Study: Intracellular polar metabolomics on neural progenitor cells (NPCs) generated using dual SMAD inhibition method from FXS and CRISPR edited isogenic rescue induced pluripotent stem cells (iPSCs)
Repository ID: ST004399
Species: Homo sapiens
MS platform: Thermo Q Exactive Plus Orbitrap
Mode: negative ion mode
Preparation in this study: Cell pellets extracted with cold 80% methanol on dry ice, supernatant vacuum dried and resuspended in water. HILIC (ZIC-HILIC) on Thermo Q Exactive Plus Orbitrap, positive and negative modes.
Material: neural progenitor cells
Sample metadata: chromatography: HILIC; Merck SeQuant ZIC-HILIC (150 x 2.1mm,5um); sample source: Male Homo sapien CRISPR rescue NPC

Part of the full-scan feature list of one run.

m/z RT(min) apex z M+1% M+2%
138.018 10.41 8.5e4 - - -
185.154 10.41 8.2e4 - - -
102.026 10.41 6.2e4 - - -
514.779 10.41 7.7e4 - - -
135.011 10.43 1.2e5 - - -
452.824 10.43 9.7e4 - - -
470.834 10.43 7.3e4 - - -
174.954 10.43 6.5e4 - - -
148.014 10.43 6.2e4 - - -
315.879 10.45 3.1e5 1 27 -
94.992 10.45 2.9e5 - - -
314.888 10.45 1.9e5 - - -
401.050 10.45 1.4e5 - - -
176.950 10.45 1.2e5 - - -
297.869 10.45 9.0e4 - - -
356.835 10.45 6.1e4 - - -
390.869 10.46 3.9e5 1 24 -
340.940 10.46 7.1e4 - - -
423.162 10.46 6.7e4 1 24 -
410.867 10.46 6.4e4 - - -
409.146 10.46 6.4e4 1 21 -
175.062 10.48 5.6e5 - - -
124.050 10.48 5.4e5 - - -
107.024 10.48 4.7e5 - - -
95.024 10.48 4.7e5 - - -
82.040 10.48 4.5e5 - - -
110.035 10.48 4.4e5 - - -
162.066 10.48 4.3e5 - - -
189.077 10.48 4.2e5 - - -
119.024 10.48 3.1e5 - - -
146.071 10.48 3.1e5 - - -
146.035 10.48 2.9e5 - - -
177.077 10.48 2.9e5 - - -
116.024 10.48 2.5e5 - - -
97.039 10.48 2.4e5 - - -
150.030 10.48 2.3e5 - - -
176.943 10.48 2.3e5 - - -
190.073 10.48 2.3e5 - - -
408.879 10.48 2.3e5 1 23 -
76.003 10.48 2.2e5 - - -
